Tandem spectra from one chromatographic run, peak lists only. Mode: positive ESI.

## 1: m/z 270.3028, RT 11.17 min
83.055/2; 91.027/3; 93.039/3; 102.103/5; 114.107/3; 184.183/3; 186.203/27; 187.207/3; 226.239/14; 227.239/2; 230.128/2; 268.251/3; 270.302/100

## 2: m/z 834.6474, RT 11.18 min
834.647/100

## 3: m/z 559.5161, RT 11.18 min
159.099/1; 173.113/1; 209.116/1; 211.135/1; 307.194/4; 557.255/1; 557.453/1; 559.514/100

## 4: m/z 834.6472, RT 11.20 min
831.623/1; 834.647/100

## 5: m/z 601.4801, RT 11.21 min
95.057/2; 121.078/1; 133.080/1; 135.091/1; 163.122/1; 179.125/5; 180.127/2; 181.065/1; 193.138/2; 196.080/1; 197.057/1; 197.113/1; 359.288/2; 360.289/4; 378.309/1; 580.536/1; 598.295/1; 598.527/21; 599.356/1; 599.523/6; 601.480/100

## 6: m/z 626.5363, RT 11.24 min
81.039/2; 84.999/15; 99.016/6; 107.061/3; 109.073/2; 135.094/3; 144.079/5; 161.112/2; 174.091/2; 191.163/3; 209.174/5; 239.225/2; 241.128/2; 255.150/2; 257.228/1; 297.195/3; 309.211/2; 311.210/11; 312.216/2; 541.003/3; 565.455/13; 566.459/5; 567.463/2; 606.618/2; 623.034/15; 624.039/5; 624.527/5; 626.536/100

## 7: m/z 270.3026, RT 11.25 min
91.027/4; 95.059/3; 102.100/5; 115.106/2; 123.099/2; 131.063/2; 133.079/3; 159.096/4; 161.115/2; 171.097/2; 184.187/3; 186.202/35; 226.237/15; 227.239/2; 254.233/2; 270.302/100

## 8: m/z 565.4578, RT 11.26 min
95.060/1; 105.043/1; 107.058/1; 109.074/1; 121.077/1; 133.077/1; 135.095/1; 147.095/2; 149.111/2; 157.085/1; 159.093/1; 171.098/1; 175.128/1; 187.131/1; 215.158/1; 227.166/1; 252.254/1; 264.256/6; 265.258/1; 267.255/1; 269.210/1; 282.267/2; 309.206/4; 356.379/1; 563.317/1; 563.375/1; 563.454/2; 565.458/100

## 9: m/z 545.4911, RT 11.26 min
119.060/7; 121.079/6; 123.056/7; 133.078/4; 135.058/3; 135.092/5; 147.096/5; 159.098/3; 163.126/4; 165.107/4; 167.125/4; 171.096/5; 179.124/31; 180.124/3; 185.114/4; 205.142/5; 264.255/3; 265.168/6; 269.216/6; 287.224/7; 303.221/17; 304.225/6; 321.232/38; 322.237/10; 489.430/3; 543.382/4; 543.464/4; 545.490/100

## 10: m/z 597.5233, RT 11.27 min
83.056/4; 95.056/12; 107.058/5; 109.075/6; 123.056/4; 123.094/3; 145.080/4; 177.109/4; 179.122/15; 180.126/4; 219.081/3; 293.126/3; 310.302/4; 331.257/3; 337.270/2; 359.285/15; 360.289/4; 361.297/6; 377.298/8; 378.299/6; 541.462/3; 542.456/3; 594.324/2; 594.514/5; 594.680/3; 595.315/5; 595.501/5; 597.523/100

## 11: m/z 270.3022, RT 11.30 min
79.023/3; 81.042/3; 86.068/2; 91.024/3; 93.041/3; 97.073/2; 105.044/3; 107.061/3; 121.078/2; 131.060/2; 143.065/3; 147.096/5; 155.062/2; 157.078/3; 159.096/3; 186.204/41; 187.208/5; 226.237/14; 227.243/5; 254.233/3; 268.249/2; 270.303/100

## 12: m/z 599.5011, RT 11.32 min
81.038/1; 107.059/1; 119.061/1; 123.093/2; 135.055/1; 159.098/1; 174.114/1; 179.126/2; 191.125/1; 196.073/2; 222.100/1; 305.253/1; 327.216/1; 342.298/1; 375.239/1; 411.224/1; 541.450/1; 571.512/2; 572.509/1; 596.279/1; 596.494/1; 597.311/2; 597.517/7; 599.501/100

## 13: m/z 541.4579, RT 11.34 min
157.082/1; 158.945/1; 165.071/1; 253.088/1; 264.253/2; 281.284/1; 282.269/2; 283.271/3; 293.126/1; 321.226/1; 335.164/1; 538.263/1; 538.517/1; 538.604/1; 539.292/2; 539.592/1; 541.458/100

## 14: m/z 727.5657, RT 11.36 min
95.056/2; 104.080/2; 123.096/2; 132.081/2; 147.099/2; 161.114/5; 175.130/2; 297.249/2; 319.178/76; 320.181/11; 321.180/3; 331.181/2; 333.194/2; 349.192/16; 350.194/3; 383.356/3; 428.370/5; 603.445/2; 685.436/30; 686.439/10; 687.445/4; 711.552/4; 724.590/11; 724.825/2; 725.483/2; 725.563/4; 725.609/4; 727.566/100

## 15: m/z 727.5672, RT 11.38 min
84.998/3; 95.056/3; 97.074/5; 131.065/4; 147.097/3; 149.112/4; 161.113/5; 175.128/5; 229.189/4; 319.177/82; 320.181/16; 349.188/45; 350.189/4; 377.310/3; 381.342/8; 383.360/6; 428.365/8; 685.439/50; 686.444/22; 687.440/7; 711.534/3; 724.596/12; 725.162/4; 725.389/3; 725.430/4; 725.552/3; 725.595/6; 727.567/100

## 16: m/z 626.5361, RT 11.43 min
83.055/2; 84.999/11; 99.017/12; 121.077/2; 135.092/2; 144.083/3; 157.029/3; 161.110/2; 191.160/4; 209.171/2; 229.205/2; 239.226/2; 247.072/2; 275.241/2; 285.266/2; 290.212/2; 311.213/10; 367.256/4; 370.291/3; 478.988/2; 606.622/4; 607.617/2; 623.033/17; 623.454/2; 623.503/8; 624.034/4; 624.518/10; 626.536/100

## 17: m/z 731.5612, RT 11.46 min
149.110/2; 161.112/3; 349.190/100; 350.194/20; 351.197/2; 428.369/7; 429.371/3; 728.600/3; 729.561/5; 731.562/97

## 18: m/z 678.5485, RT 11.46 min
136.049/2; 165.071/2; 220.151/1; 331.252/3; 358.299/17; 359.303/3; 360.315/2; 422.301/57; 423.305/14; 424.298/4; 541.457/2; 614.547/24; 615.553/10; 616.548/2; 675.589/2; 676.554/1; 676.589/2; 678.548/100

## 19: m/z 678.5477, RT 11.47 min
136.049/1; 150.068/1; 165.070/2; 206.135/1; 220.151/1; 331.253/3; 358.300/18; 359.303/6; 360.313/2; 422.300/56; 423.304/14; 424.303/3; 541.456/1; 614.549/22; 615.552/9; 616.557/2; 676.549/1; 678.547/100

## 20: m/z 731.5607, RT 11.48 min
147.095/2; 175.128/2; 257.213/2; 349.189/88; 350.191/21; 351.195/3; 383.362/3; 428.367/5; 429.372/2; 728.576/3; 729.569/4; 731.560/100

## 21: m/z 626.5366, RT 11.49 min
85.000/12; 86.002/1; 99.016/8; 111.093/1; 123.091/2; 192.163/2; 209.060/1; 209.172/2; 211.186/1; 226.936/2; 239.226/2; 248.111/2; 257.235/2; 311.210/15; 312.215/4; 325.118/2; 367.259/3; 368.262/2; 369.337/1; 370.287/3; 563.473/1; 606.620/4; 623.030/11; 623.364/2; 623.517/5; 624.031/5; 624.522/8; 626.536/100

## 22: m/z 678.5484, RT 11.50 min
136.050/2; 150.067/1; 165.071/1; 220.150/1; 331.252/2; 358.299/19; 359.303/5; 360.313/2; 376.313/2; 422.301/56; 423.305/14; 424.303/4; 614.549/22; 615.552/10; 616.553/2; 678.548/100

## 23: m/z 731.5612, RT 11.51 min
83.055/2; 109.075/2; 161.112/3; 349.190/100; 350.194/19; 351.196/4; 381.347/3; 383.361/2; 428.366/5; 429.370/4; 728.603/3; 729.607/5; 731.562/96

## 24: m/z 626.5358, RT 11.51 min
81.040/2; 84.999/18; 99.016/11; 109.074/1; 137.110/2; 144.079/3; 149.111/3; 191.165/2; 209.174/3; 223.048/2; 226.934/2; 237.096/2; 239.224/4; 283.171/2; 311.209/10; 312.216/3; 339.247/2; 356.344/2; 367.256/2; 369.341/2; 541.001/2; 606.620/3; 623.031/12; 623.366/3; 623.525/8; 624.037/5; 624.520/8; 626.537/100

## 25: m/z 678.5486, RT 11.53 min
136.049/2; 150.067/2; 331.255/1; 358.300/17; 359.303/5; 360.313/3; 422.301/58; 423.305/17; 424.304/3; 614.548/25; 615.555/9; 616.556/2; 676.549/1; 678.549/100

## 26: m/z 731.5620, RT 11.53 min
135.092/3; 147.096/3; 161.112/6; 163.131/2; 175.130/2; 203.165/2; 257.213/3; 349.191/100; 350.193/19; 351.195/3; 381.342/8; 383.358/4; 384.359/2; 428.368/8; 429.372/4; 603.454/6; 728.586/5; 729.568/4; 729.610/5; 731.561/99

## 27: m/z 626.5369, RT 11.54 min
71.054/2; 85.000/15; 99.017/8; 123.017/2; 144.081/2; 145.081/2; 147.093/2; 157.027/2; 158.944/3; 159.095/2; 209.173/5; 239.222/3; 311.210/13; 312.214/2; 355.067/2; 355.189/3; 370.284/2; 428.372/2; 541.013/2; 606.622/4; 623.032/12; 623.297/2; 623.429/2; 623.517/11; 624.040/4; 624.376/3; 624.524/11; 626.535/100

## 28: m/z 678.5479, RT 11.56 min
136.052/2; 150.066/2; 165.071/2; 220.150/1; 331.253/2; 358.299/22; 359.303/3; 360.312/2; 422.301/58; 423.304/17; 424.295/3; 614.548/28; 615.552/12; 616.552/2; 675.586/1; 676.546/3; 678.548/100

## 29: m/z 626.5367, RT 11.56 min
85.000/10; 95.057/4; 99.016/7; 135.094/3; 144.083/2; 157.030/2; 239.222/5; 240.226/2; 257.233/5; 275.242/2; 311.211/11; 312.215/5; 335.161/2; 339.240/2; 369.346/4; 370.291/2; 428.368/3; 541.012/4; 559.015/2; 563.441/2; 567.463/2; 606.622/4; 623.033/19; 623.519/4; 624.029/4; 624.523/10; 624.628/4; 626.536/100

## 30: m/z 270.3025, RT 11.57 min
83.053/2; 97.070/2; 102.100/3; 142.136/2; 147.093/2; 153.130/2; 184.185/3; 186.202/30; 187.202/4; 226.239/13; 227.241/2; 230.119/2; 270.302/100

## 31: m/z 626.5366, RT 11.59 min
84.999/9; 99.017/6; 100.023/2; 109.074/2; 123.015/2; 181.138/2; 189.146/2; 209.173/4; 221.213/2; 226.933/2; 239.224/4; 255.145/2; 257.234/5; 271.251/2; 295.102/2; 311.212/14; 312.214/2; 339.246/3; 355.061/2; 369.290/2; 371.249/4; 606.614/2; 623.033/15; 623.527/3; 624.036/5; 624.343/2; 624.524/7; 626.535/100

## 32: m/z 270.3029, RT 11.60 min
100.085/2; 102.101/2; 142.134/2; 172.147/2; 184.187/3; 186.201/33; 187.205/4; 189.094/2; 226.234/11; 227.239/4; 230.126/4; 254.231/4; 268.253/5; 270.302/100

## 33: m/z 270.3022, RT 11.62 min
70.034/2; 85.072/4; 102.099/2; 142.135/3; 148.063/2; 186.204/42; 187.209/4; 226.237/8; 230.122/2; 254.236/2; 268.249/5; 270.302/100

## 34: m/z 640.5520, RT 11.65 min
84.999/12; 86.003/2; 109.074/5; 121.077/2; 133.079/2; 137.108/2; 144.079/3; 145.081/4; 151.127/3; 153.142/2; 177.146/5; 195.157/5; 237.094/2; 237.209/2; 267.256/3; 283.255/3; 285.267/5; 295.175/9; 297.194/18; 298.196/3; 303.279/2; 383.358/4; 637.407/3; 637.486/3; 637.530/2; 637.716/2; 638.535/34; 640.550/100

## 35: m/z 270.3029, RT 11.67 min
85.073/2; 100.087/3; 102.101/6; 148.061/2; 184.187/3; 186.202/26; 187.203/4; 209.179/2; 226.235/17; 227.240/5; 268.246/4; 270.302/100

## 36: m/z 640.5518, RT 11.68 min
71.051/2; 83.056/2; 84.999/14; 85.037/2; 99.017/4; 121.076/2; 135.096/2; 151.126/3; 161.113/2; 171.047/3; 177.147/4; 187.125/2; 195.157/6; 209.061/3; 267.257/2; 295.180/4; 296.185/2; 297.195/18; 298.200/6; 299.192/3; 325.226/2; 356.348/2; 437.182/2; 637.513/4; 637.597/2; 637.726/2; 638.535/29; 640.551/100

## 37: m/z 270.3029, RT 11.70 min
81.038/2; 97.081/2; 102.096/3; 109.073/2; 114.101/5; 128.120/2; 184.187/2; 186.203/23; 187.205/3; 204.041/2; 226.239/15; 227.242/3; 254.231/2; 268.249/2; 268.288/2; 270.303/100

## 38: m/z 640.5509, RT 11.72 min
81.041/2; 83.056/2; 84.999/15; 97.073/3; 99.016/3; 109.075/7; 125.108/2; 139.091/3; 139.124/3; 144.080/5; 151.125/3; 177.145/16; 193.139/5; 195.155/5; 203.164/3; 223.078/2; 273.244/2; 285.269/7; 286.277/3; 295.177/8; 297.194/23; 298.199/4; 383.362/3; 624.534/4; 637.451/2; 637.538/2; 638.539/29; 640.552/100

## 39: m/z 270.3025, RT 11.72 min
81.041/3; 97.076/5; 100.085/4; 102.102/9; 105.042/2; 158.167/2; 184.187/3; 186.203/28; 187.207/3; 226.237/23; 227.239/4; 230.130/2; 268.250/2; 270.302/100

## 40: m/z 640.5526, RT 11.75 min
83.056/3; 84.999/21; 85.072/2; 95.058/3; 111.094/2; 123.016/3; 135.093/2; 144.079/3; 149.108/2; 151.130/2; 171.048/2; 177.146/6; 193.140/2; 195.156/5; 267.256/5; 285.266/5; 295.176/8; 297.195/26; 298.200/6; 325.231/2; 355.216/2; 356.270/3; 368.355/2; 372.756/3; 624.530/2; 637.533/4; 638.538/32; 640.552/100

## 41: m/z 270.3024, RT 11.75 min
83.056/3; 98.071/2; 98.946/2; 111.093/2; 123.085/2; 148.066/3; 149.113/2; 184.188/3; 186.203/38; 209.182/2; 226.237/11; 227.241/2; 254.232/3; 268.251/4; 270.302/100

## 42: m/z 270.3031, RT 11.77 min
97.072/3; 100.086/3; 102.102/8; 184.188/6; 186.202/40; 187.205/6; 226.240/16; 227.237/6; 268.249/7; 270.302/100

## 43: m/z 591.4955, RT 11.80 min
107.060/3; 123.016/2; 179.129/3; 271.105/2; 275.223/2; 303.223/3; 307.183/2; 310.293/2; 317.167/2; 320.233/5; 321.233/4; 331.255/6; 332.257/3; 335.247/42; 336.244/5; 338.241/3; 349.262/7; 357.199/2; 363.278/14; 364.279/5; 573.527/7; 574.522/4; 587.553/2; 588.550/13; 589.420/8; 589.524/2; 589.556/3; 591.495/100

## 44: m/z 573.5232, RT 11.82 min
95.059/3; 121.077/2; 123.056/4; 137.074/2; 147.096/2; 148.101/2; 149.110/2; 179.124/33; 180.128/6; 193.064/2; 202.146/2; 219.120/2; 289.234/2; 293.196/3; 311.137/2; 311.173/2; 331.255/14; 332.258/2; 349.266/21; 350.267/2; 377.299/7; 437.187/3; 570.497/3; 571.300/2; 571.387/2; 571.469/2; 571.513/3; 573.522/100

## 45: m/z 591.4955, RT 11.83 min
112.085/2; 139.053/1; 153.106/1; 177.110/1; 179.126/2; 303.219/1; 304.260/2; 307.185/1; 310.306/1; 320.229/3; 321.234/1; 331.253/4; 335.245/54; 336.249/10; 349.261/3; 355.180/2; 363.279/8; 365.295/1; 368.197/1; 573.519/6; 574.524/1; 575.532/2; 588.551/7; 589.329/2; 589.412/2; 589.500/2; 589.555/3; 591.496/100

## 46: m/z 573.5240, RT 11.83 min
71.055/2; 95.059/2; 123.055/4; 135.097/2; 151.092/2; 161.113/3; 165.109/2; 177.110/3; 179.124/39; 180.126/4; 193.142/2; 275.187/2; 289.241/2; 293.198/3; 321.235/2; 331.251/9; 332.256/2; 349.266/22; 350.273/4; 355.223/2; 359.286/3; 377.300/2; 378.302/2; 437.184/2; 517.456/2; 571.465/2; 571.505/3; 573.522/100

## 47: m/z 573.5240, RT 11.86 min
95.058/1; 99.053/1; 107.060/2; 119.062/1; 121.073/1; 123.057/3; 137.072/1; 161.112/3; 167.122/3; 179.124/43; 180.130/5; 193.141/3; 205.140/1; 275.191/2; 281.196/2; 289.239/2; 291.219/1; 293.201/3; 331.254/15; 332.255/5; 349.266/20; 350.269/7; 377.297/3; 517.462/3; 570.493/3; 571.443/1; 571.505/2; 573.522/100

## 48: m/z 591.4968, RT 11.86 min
235.114/1; 281.123/1; 291.141/2; 293.207/1; 303.254/1; 307.106/2; 310.304/1; 311.297/1; 321.232/1; 331.254/2; 335.246/49; 336.250/12; 337.256/3; 349.261/1; 350.273/2; 572.544/1; 573.521/2; 574.523/3; 588.551/8; 589.408/4; 589.555/1; 591.495/100

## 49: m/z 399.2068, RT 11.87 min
109.076/7; 161.073/6; 173.110/5; 179.048/6; 181.064/5; 259.075/6; 273.068/6; 339.180/6; 355.177/7; 397.187/6; 399.209/100

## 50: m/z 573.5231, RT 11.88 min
85.072/2; 107.059/2; 121.077/1; 123.056/3; 133.077/2; 147.095/2; 161.114/1; 167.122/2; 179.123/36; 180.127/5; 193.141/2; 289.240/1; 293.199/6; 294.204/2; 303.257/2; 321.232/1; 331.254/11; 332.255/3; 333.265/2; 349.264/25; 350.267/6; 351.275/2; 377.298/1; 475.447/1; 517.463/1; 518.465/2; 571.491/1; 573.522/100

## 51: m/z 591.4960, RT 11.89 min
158.939/2; 179.125/2; 251.188/2; 276.256/2; 281.121/2; 293.269/2; 303.236/2; 310.302/3; 331.256/5; 332.255/2; 335.247/66; 336.249/18; 349.263/2; 356.371/2; 542.572/2; 573.530/4; 574.524/2; 588.556/9; 589.353/2; 589.431/9; 589.558/5; 591.495/100

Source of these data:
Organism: Sarcophyton glaucum
Mass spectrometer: maXis
Preparation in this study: Dried coral extracted with dichloromethane-methanol (1:1); reverse phase C18 LC, ESI positive, maXis QTOF; technical replicates and duplicate injections; internal standard added.
Method: C18 reverse phase, ESI positive, maXis
Setting: Turtle Cove
Material: soft coral crude extract
Latitude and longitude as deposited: 7.08 N, 134.26 E
Extract: dichloromethane-methanol (1:1)
Strain: S. glaucum clade D
Project: Sarcophyton coral samples from Palau
